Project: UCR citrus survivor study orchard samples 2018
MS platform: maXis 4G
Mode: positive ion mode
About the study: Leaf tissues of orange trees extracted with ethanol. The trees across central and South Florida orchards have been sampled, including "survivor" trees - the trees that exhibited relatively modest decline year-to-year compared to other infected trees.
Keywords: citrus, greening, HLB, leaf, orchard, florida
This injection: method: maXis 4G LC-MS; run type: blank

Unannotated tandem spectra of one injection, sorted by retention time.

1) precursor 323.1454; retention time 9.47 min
153.0703:99 155.0898:130 156.0573:103 168.0511:91 175.0384:93 201.0499:109 211.0753:147 255.0631:175 259.0937:105 263.0670:91 271.0986:190 281.0782:999 282.0812:283 285.1119:134 297.1126:334 299.0836:178 311.1290:213 323.1422:153

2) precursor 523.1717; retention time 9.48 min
175.0406:144 179.0659:125 213.0526:139 243.0997:103 244.0303:112 251.1292:109 265.0851:999 266.0872:316 267.0649:139 267.0981:125 269.1436:122 281.0785:463 282.0800:125 336.1759:98 350.1479:152 411.1371:112 420.1449:139 458.5475:106

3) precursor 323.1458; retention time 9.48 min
163.0608:61 197.1007:55 210.1010:56 211.0759:105 213.0528:69 227.0681:140 239.0669:99 241.0489:191 255.0581:105 267.1082:61 271.1083:68 281.0197:87 281.0782:999 282.0842:115 285.1132:131 297.1096:201 299.0894:173 321.1429:67

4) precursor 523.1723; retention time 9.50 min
116.0744:183 177.0430:210 235.0923:174 258.0898:303 265.0855:999 266.0834:370 267.1018:669 279.1636:201 281.0779:758 282.0865:339 287.1562:156 293.1411:245 307.1676:214 323.0818:178 331.1715:161 343.0460:254 387.1160:178 403.2365:156

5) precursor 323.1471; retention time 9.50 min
155.0872:244 157.0630:187 185.0603:123 213.0537:285 217.0486:173 229.0512:152 238.1012:133 239.0637:180 241.0512:316 265.1045:128 271.0950:192 281.0791:999 282.0834:230 285.1125:152 297.1060:157 299.0870:339 321.1383:209 323.1457:804

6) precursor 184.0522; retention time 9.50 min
93.9547:392 114.9585:531 116.9571:417 121.0123:557 128.9535:379 132.9659:632 137.0974:392 140.9963:835 141.9582:392 142.9547:430 155.0840:797 160.0459:569 161.0307:455 170.0427:999 170.1063:658 180.9714:480 181.0584:531 182.0476:417

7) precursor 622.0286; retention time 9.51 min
123.0407:228 216.9564:163 221.1166:178 269.9383:173 295.1518:208 296.1471:168 296.2546:228 339.2992:228 345.1504:163 349.1565:223 350.9713:173 361.3149:168 415.3307:168 477.9934:262 488.8721:188 489.9204:163 559.2457:163 622.0297:999

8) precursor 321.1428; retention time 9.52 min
107.0671:62 112.0512:78 148.9022:60 164.9836:53 171.0749:57 182.9954:76 203.1788:76 259.1024:170 272.0737:115 281.0766:999 282.0813:280 289.1732:94 299.0882:94 300.0970:58 305.1092:60 317.0959:62 319.1566:58 321.1446:76

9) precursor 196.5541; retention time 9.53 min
105.0644:190 106.0282:223 129.0656:201 129.1135:206 138.0315:206 144.0139:179 151.9702:201 152.0304:402 153.0656:240 154.1269:179 155.9668:179 157.0631:195 158.0345:190 161.0349:681 170.0398:999 179.0451:558 184.0463:391 193.0555:195

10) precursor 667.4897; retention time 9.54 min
81.0296:233 109.1043:130 142.9376:171 159.0994:144 167.0299:127 268.0829:130 315.1155:168 320.1958:137 337.1062:133 341.1654:130 345.2401:999 346.2419:294 349.1407:626 397.8257:137 398.1198:154 404.1507:133 435.1508:147 520.0747:127

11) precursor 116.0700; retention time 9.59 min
92.9372:85 116.0697:999

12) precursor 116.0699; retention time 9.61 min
92.9473:47 116.0696:999

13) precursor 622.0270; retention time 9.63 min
97.0634:419 128.1424:203 217.0534:166 229.9241:185 243.0741:333 251.0101:175 258.0520:274 267.1254:248 296.1441:166 321.0267:220 363.1874:189 440.0576:171 466.0537:203 473.5450:189 528.1304:203 539.9969:171 541.0082:230 622.0255:999

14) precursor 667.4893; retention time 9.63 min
81.0291:127 82.9462:129 125.0582:105 135.0005:108 183.0962:105 203.1786:141 241.0609:100 243.1734:225 277.1870:108 334.0609:100 339.1772:122 343.1603:100 345.2427:999 346.2437:100 349.1398:559 406.2210:131 411.0930:148 571.3362:100

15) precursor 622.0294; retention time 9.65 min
202.0595:186 215.0322:166 234.8694:210 243.0591:150 255.2525:182 265.0801:247 265.9432:162 296.1321:259 345.2408:210 361.1810:182 384.2187:198 429.1252:182 440.1091:162 483.1445:166 533.0375:150 540.0081:230 585.0291:154 622.0238:999

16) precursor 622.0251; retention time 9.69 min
137.0554:86 166.0521:91 215.1001:96 229.0900:93 303.1901:126 314.0933:96 315.1248:88 327.1736:133 338.8382:86 349.1565:128 386.1155:98 386.2852:93 393.3026:118 412.1837:111 425.9258:93 503.4308:103 576.9870:88 622.0287:999

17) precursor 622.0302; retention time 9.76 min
113.0989:212 123.0344:142 124.9884:187 168.0434:187 177.0568:150 246.9202:154 321.2089:225 323.1964:166 330.9505:166 361.2357:258 366.1125:146 369.1870:187 386.1012:216 399.1173:154 478.1182:146 491.3227:142 540.0093:204 622.0275:999

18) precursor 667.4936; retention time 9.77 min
90.9785:210 147.1154:168 229.0881:277 239.0939:155 243.1707:562 300.9835:151 305.0821:143 307.0701:252 321.1049:143 327.0688:210 338.1620:164 345.2430:999 349.1417:953 350.1548:327 351.1724:147 401.1156:201 499.2544:193 539.5101:160

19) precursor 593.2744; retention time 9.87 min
84.9571:141 163.1488:156 214.0643:159 217.0028:156 267.0970:235 332.1786:166 337.1084:163 349.1398:742 350.1426:228 372.0997:163 421.2400:174 431.1707:239 460.2333:166 462.2188:152 534.2560:148 591.2654:217 591.5145:148 593.2703:999

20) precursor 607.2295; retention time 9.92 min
243.1680:40 244.1760:77 253.1039:43 282.0858:41 309.1484:42 345.2416:122 349.0964:63 349.1398:999 350.1444:207 351.1472:57

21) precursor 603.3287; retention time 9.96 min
81.0299:174 125.0572:147 182.1252:76 234.0717:65 243.1745:250 281.0768:200 295.1973:73 311.0634:73 313.2060:73 318.9216:99 331.2209:118 339.0433:67 343.2343:68 345.2399:559 346.2383:172 349.1413:999 350.1466:68 601.5255:81

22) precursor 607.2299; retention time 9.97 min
113.0091:41 147.1149:41 281.0820:86 345.2334:111 346.2483:155 349.1425:999 350.1430:213 351.1442:51 353.2660:112 605.2836:79

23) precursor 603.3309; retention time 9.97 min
81.0306:84 125.0562:126 143.0815:48 175.0394:61 183.0995:78 195.0554:50 238.1997:51 243.1686:120 274.1511:50 281.0748:93 314.9199:49 331.2162:96 341.0421:49 345.2428:225 346.2393:78 349.1383:999 390.1766:55 598.9904:51

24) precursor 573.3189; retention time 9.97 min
81.0317:164 125.0571:154 178.1247:86 192.0759:86 228.9064:80 243.1756:514 244.1760:131 313.1216:91 313.2308:107 345.2422:839 346.2335:89 349.0210:112 349.1398:999 350.1463:160 437.1834:110 509.1719:107 541.2985:89 571.2784:112

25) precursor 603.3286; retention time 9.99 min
81.0320:58 125.0581:84 126.0670:44 183.0954:47 243.1735:230 259.0951:61 281.1275:47 291.0198:50 299.0875:41 345.1876:41 345.2398:533 346.2431:127 349.1401:999 354.0241:41 379.0716:50 533.2444:53 541.2779:41

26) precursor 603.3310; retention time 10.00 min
81.0313:149 125.0597:96 126.0584:70 163.1483:46 243.1752:169 281.0861:60 282.0791:56 313.1692:42 345.2398:654 346.2438:113 347.2279:41 349.0705:47 349.1428:999 350.1427:42 601.4736:43

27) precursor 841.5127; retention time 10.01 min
85.0299:193 161.1308:143 184.0736:281 193.0849:143 260.1075:164 290.0894:155 293.1445:227 377.2745:155 385.1801:155 471.9526:164 581.2367:160 615.4958:386 616.5073:315 643.4042:172 652.1390:201 688.1691:185 833.6520:155 841.5135:999

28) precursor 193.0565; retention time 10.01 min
121.0628:102 132.8914:315 135.0434:110 152.0291:385 170.0416:999 179.0473:181 183.0842:150

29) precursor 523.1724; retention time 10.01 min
80.9470:117 129.0196:91 162.9032:94 198.0784:83 200.0914:91 208.1148:104 236.9962:88 265.0818:999 266.0873:133 267.0941:390 268.1058:112 281.0791:250 282.0825:86 299.0923:96 319.0014:96 321.2276:88 326.0181:99 446.2596:86

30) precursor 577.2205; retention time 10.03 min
81.0297:74 243.1754:50 251.0627:81 300.1298:62 321.1431:62 322.0362:57 345.2409:137 349.1428:999 350.1449:252 350.9136:50 395.1449:62 431.2083:54 456.2493:52 536.2592:47 538.2936:48 550.6850:49 575.2881:49 575.5126:59

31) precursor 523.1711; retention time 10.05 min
159.0304:133 165.0660:210 180.8818:147 198.0863:147 209.0911:140 263.2137:137 265.0846:999 266.0886:273 267.1008:172 281.0841:350 282.0902:235 289.0685:144 294.9363:137 299.0793:193 350.9583:137 387.1049:144 395.1074:154 490.7202:182

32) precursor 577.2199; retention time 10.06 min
81.0310:88 116.0647:60 181.0666:54 290.7183:52 295.1087:49 316.1105:51 317.0758:46 335.1135:50 339.2878:49 345.2330:146 346.2428:78 349.1414:999 349.1882:67 350.1547:164 464.1806:54 575.2858:64 575.4225:72 575.5077:72

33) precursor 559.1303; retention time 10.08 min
105.0706:36 136.9301:33 139.0021:42 147.0063:33 155.0799:36 163.0679:35 168.9895:43 171.0788:40 259.1039:44 272.0974:35 305.2159:39 320.1531:35 353.0839:52 372.0995:37 450.1534:62 471.2135:36 503.4220:41 559.1349:999

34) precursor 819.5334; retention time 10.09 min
105.0731:147 168.9584:188 209.0776:188 220.1352:176 245.1665:160 257.2457:156 267.9199:172 313.2267:168 313.2707:999 314.0800:180 337.2720:438 539.2883:537 540.2881:172 558.3572:160 562.5142:160 563.2923:307 575.5010:160 740.9708:172

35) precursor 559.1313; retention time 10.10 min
80.9478:25 167.0529:26 169.0798:24 176.0730:24 177.0108:24 185.0986:24 197.0720:24 239.8886:24 268.9784:27 368.0962:23 377.3346:24 385.1025:28 444.3192:30 450.0099:30 499.2038:24 542.1491:28 555.2787:24 559.1324:999

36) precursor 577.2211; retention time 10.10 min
81.0304:100 83.0852:53 123.0404:63 158.0604:79 222.0654:52 251.0654:67 281.0325:63 321.1354:96 345.2374:53 346.2416:159 349.1393:999 350.1503:309 390.1673:53 464.1041:53 491.1474:53 503.0133:89 575.0972:62 575.1282:66

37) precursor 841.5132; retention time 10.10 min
184.0756:259 229.0879:221 279.2318:168 286.9800:192 298.8606:168 350.1526:183 421.8543:173 425.3354:207 556.2191:250 579.2774:226 615.5025:749 616.5069:461 617.4957:389 727.0233:197 752.5209:173 816.4645:197 838.3643:163 841.5182:999

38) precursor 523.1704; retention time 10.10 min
123.0385:149 150.8912:132 193.0716:153 207.0991:136 217.0471:136 247.9212:140 265.0833:999 266.0887:206 267.1134:384 281.0753:483 299.1015:182 299.1581:136 302.0481:178 321.2099:169 411.1354:186 442.0125:140 493.0801:215 521.3192:140

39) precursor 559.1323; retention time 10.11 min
137.0595:49 176.0750:43 181.0758:49 203.8891:43 225.0267:47 225.0558:43 231.1048:48 235.0926:45 289.0334:54 297.1051:52 316.1584:52 368.2244:52 372.1049:54 373.0990:44 399.0967:49 453.0417:86 470.1133:69 559.1312:999

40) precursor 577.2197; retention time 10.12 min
81.0316:164 125.0564:137 249.1069:116 251.1305:122 278.1134:119 319.2215:148 321.1480:378 337.1015:100 345.2693:116 346.1585:103 349.1425:999 350.1482:283 371.0363:106 375.2052:100 494.5070:106 544.5204:111 575.1099:122 575.4996:114

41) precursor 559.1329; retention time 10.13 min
80.9455:89 101.0620:80 111.0785:77 159.9854:77 194.0715:75 217.0494:82 218.9329:105 235.1018:77 259.0979:118 259.1619:96 262.8501:80 271.0927:102 275.0951:84 294.1100:75 334.0622:89 401.3161:96 522.5259:80 559.1273:999

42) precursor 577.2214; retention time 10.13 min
221.8286:70 243.1737:57 253.1091:57 304.7962:49 312.9131:48 317.1987:59 320.1531:44 321.1471:64 331.0314:67 345.2411:122 349.1411:999 350.1427:147 353.2873:66 368.1628:46 451.8875:46 507.7401:52 512.9047:59 575.5125:115

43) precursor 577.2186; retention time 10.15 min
150.8200:55 173.1279:47 195.0986:77 215.0480:50 250.1608:52 251.0617:78 252.0627:53 305.9277:53 321.1544:55 339.0196:49 345.2362:117 346.2451:174 347.2551:53 349.1428:999 350.1439:260 409.1849:55 413.6999:49 531.2308:52

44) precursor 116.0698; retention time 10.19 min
92.9468:52 112.9499:55 114.0667:58 116.0693:999

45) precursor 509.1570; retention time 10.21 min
123.0423:63 171.9961:56 184.8958:60 205.0849:58 240.0376:60 241.2003:58 248.9371:58 251.0678:340 267.0909:67 281.0783:999 281.3399:58 282.0760:137 282.0934:157 299.0900:210 302.0243:63 302.1474:68 417.3538:73 450.1451:60

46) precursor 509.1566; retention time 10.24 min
109.1103:75 205.0817:77 224.0317:77 251.0687:459 256.2605:100 260.0932:83 265.0861:168 267.0923:112 269.0911:135 280.1344:131 281.0795:999 282.0850:145 299.0875:189 300.1109:77 302.0624:71 371.1654:81 379.6979:89 403.1714:83

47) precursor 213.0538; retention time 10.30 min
124.0428:207 133.9289:69 140.9920:124 144.0981:147 150.0372:92 177.0446:115 185.0586:138 207.0551:110 213.0577:999

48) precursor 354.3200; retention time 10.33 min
77.0053:131 98.0719:100 105.0659:100 109.0971:128 117.0689:103 135.0824:100 141.0937:103 157.1036:146 158.9617:106 165.0933:108 195.1405:94 275.0489:126 313.2925:248 314.2852:131 331.3049:999 332.3112:217 349.3091:154 354.3177:394

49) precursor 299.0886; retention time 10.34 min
141.0593:69 175.0387:999 184.8862:60 187.0424:101 195.0990:73 209.0908:103 212.0810:92 213.0511:133 231.1016:567 233.1059:62 250.9743:64 257.2430:78 258.0908:85 267.1137:103 269.1330:60 284.0650:80 286.0061:90 297.1134:108

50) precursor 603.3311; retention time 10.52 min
81.0292:125 125.0544:67 126.0603:55 139.1144:59 159.8931:56 168.0947:55 197.0877:61 229.0874:65 259.1005:55 284.3012:62 296.1600:62 345.2400:361 349.0786:65 349.1411:999 380.0929:78 382.9083:64 449.3406:56 494.4630:64

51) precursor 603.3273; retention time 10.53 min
81.0303:130 90.9765:51 125.0568:127 133.1014:44 155.1044:44 209.0678:50 219.0028:44 243.1688:155 281.0767:92 284.1979:67 339.2171:44 345.2435:438 346.2528:51 348.7556:69 349.1409:999 350.1418:107 600.1881:45 600.3475:55

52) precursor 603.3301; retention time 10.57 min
81.0300:102 81.0692:46 125.0547:142 135.1146:67 225.1109:55 237.1070:46 243.1744:140 261.1898:76 281.0821:81 310.1094:68 343.2277:63 345.2408:341 346.2453:90 349.1399:999 350.1369:45 531.1860:54 588.9463:48 601.4595:55

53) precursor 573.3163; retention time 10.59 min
123.1182:126 125.0559:184 164.1484:117 181.0847:172 236.9685:123 239.0710:111 243.1717:458 261.1734:114 333.3179:126 345.2398:999 346.2473:277 349.1421:907 350.1424:209 383.2086:138 408.2039:123 485.1913:135 571.3270:114 571.4791:120

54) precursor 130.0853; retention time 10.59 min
84.0803:290 85.0827:129 105.9398:155 130.0856:999

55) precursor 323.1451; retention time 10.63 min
107.9665:95 211.0761:95 217.0442:80 225.0906:133 236.1320:91 239.0627:182 241.0473:97 243.0707:93 253.1111:80 255.0653:129 259.0999:89 269.0798:87 271.0975:158 281.0778:999 282.0792:215 299.0877:127 321.1512:177 323.1489:340

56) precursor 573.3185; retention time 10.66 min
81.0303:135 86.1030:119 99.0450:122 125.0573:151 137.0616:122 243.1758:151 253.1062:177 261.1770:125 285.1335:138 313.2878:135 314.0432:125 328.1635:190 334.1146:141 345.2377:768 349.1444:999 374.0497:180 449.1657:122 571.2636:125

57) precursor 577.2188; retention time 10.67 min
81.0725:78 158.9658:74 191.0689:99 213.0563:78 227.0606:97 251.0705:133 321.1401:142 344.0323:87 345.2414:320 346.2438:85 349.1398:999 350.1161:80 350.1477:334 351.1419:106 496.1318:93 543.8188:76 575.3574:85 575.4916:104

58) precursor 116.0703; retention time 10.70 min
92.9464:88 116.0704:999

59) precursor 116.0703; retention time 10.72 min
92.9481:50 116.0690:999

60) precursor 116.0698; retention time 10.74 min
75.0306:99 102.0041:83 116.0693:999

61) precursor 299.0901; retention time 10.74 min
85.0634:127 147.0424:282 148.0525:102 169.1063:148 175.0386:999 177.0431:152 209.1609:117 213.0559:268 214.0608:236 231.1029:621 243.0523:109 253.9020:106 273.1437:127 276.9430:113 280.9836:173 281.0442:117 286.0680:117 287.0174:120

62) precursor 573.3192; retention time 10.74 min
81.0311:244 123.0362:84 125.0566:264 178.0925:92 196.0629:92 213.0522:155 229.0818:84 231.1380:86 243.1738:208 251.0676:183 255.0700:104 260.1035:107 305.1862:132 313.3155:86 327.1433:84 345.2408:440 349.1412:999 361.0511:89

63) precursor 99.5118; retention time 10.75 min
78.9971:205 89.5051:167 97.0086:999 99.5115:492

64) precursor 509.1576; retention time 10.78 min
157.0849:79 189.0417:88 244.0479:82 251.0666:426 254.0993:75 270.0901:75 275.2754:73 279.1222:86 281.0779:999 282.0803:301 283.2369:73 299.0544:77 299.0910:119 300.0945:73 316.1382:92 361.1827:84 377.1226:92 381.1508:73

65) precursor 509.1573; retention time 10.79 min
85.0114:110 108.0871:112 122.0729:120 141.0648:110 167.0823:115 201.0928:112 233.1297:145 249.1048:120 249.1288:120 251.0708:506 252.0704:172 256.2665:175 269.0753:200 281.0797:999 282.0789:435 292.8728:112 299.0854:356 352.1580:115

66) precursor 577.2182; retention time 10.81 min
125.0560:176 163.0737:90 163.1452:107 189.0550:84 229.0871:103 243.1726:103 267.1100:75 317.1431:82 346.2466:128 349.0869:75 349.1391:999 350.1596:145 405.2987:80 507.7899:75 574.3086:142 574.4181:77 575.2803:101 575.4977:193

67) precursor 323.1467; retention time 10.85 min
123.0367:126 183.0786:176 185.0579:145 197.0638:185 225.0545:154 225.0955:197 227.0735:213 239.0674:370 241.0456:148 241.0874:222 255.0654:274 271.1023:284 281.0786:999 285.1095:336 297.1196:274 299.0926:460 314.0268:157 323.1453:530

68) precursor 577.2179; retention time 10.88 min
107.0844:111 108.0918:140 123.0424:258 125.0591:131 245.1515:111 263.1593:114 276.1704:124 283.0449:111 321.1475:251 325.1054:144 345.2200:134 346.2441:163 349.1402:999 350.1477:193 387.1396:114 410.9824:114 510.8523:114 575.4972:114

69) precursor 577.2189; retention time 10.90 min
81.0305:313 115.9632:110 154.0530:96 183.0986:104 220.0663:96 223.1493:96 228.1278:139 271.0699:93 319.1554:98 321.1455:104 345.2395:214 349.1417:999 350.1437:336 351.2934:188 400.2766:96 430.8810:110 542.2915:98 574.3999:122

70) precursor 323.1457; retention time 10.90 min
177.1628:146 183.0835:198 201.0552:208 211.0782:239 213.0506:208 225.0886:149 228.0517:146 241.0489:250 243.0646:205 253.0916:343 255.0643:267 271.0981:305 281.0787:999 282.0836:257 285.1075:232 297.1247:153 299.0834:236 323.1478:628

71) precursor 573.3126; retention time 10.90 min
81.0300:208 141.0209:115 141.1253:115 183.1030:139 193.0809:144 197.0810:107 215.0226:99 221.1033:93 243.1714:493 247.0923:99 262.1151:109 292.1603:107 345.2429:488 346.2433:378 349.1429:999 464.0688:155 571.2262:152 571.3249:109

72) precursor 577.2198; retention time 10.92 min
105.0758:77 111.0062:66 121.0969:60 182.9905:78 193.0857:58 291.9525:73 321.1384:91 322.1629:80 345.2425:117 346.2454:171 349.1426:999 350.1484:146 367.1529:67 473.1115:73 504.8104:75 517.0010:77 575.3232:67 575.5059:95

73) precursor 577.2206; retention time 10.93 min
164.0870:120 166.1266:86 244.1804:83 244.9799:86 278.2814:98 293.0714:86 321.1466:100 345.2431:137 346.2396:213 347.2487:88 349.1403:999 350.1440:340 354.7782:93 424.1579:93 476.2473:93 563.3196:88 568.9155:91 575.4645:157

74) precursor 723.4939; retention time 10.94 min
138.0530:160 148.9972:265 241.1913:377 255.1189:152 306.2851:169 315.1582:169 357.0775:173 394.3026:152 407.2058:185 425.2206:156 552.1181:160 597.4886:160 598.4931:329 599.5043:269 600.5070:165 721.4630:349 721.5194:185 723.5020:999
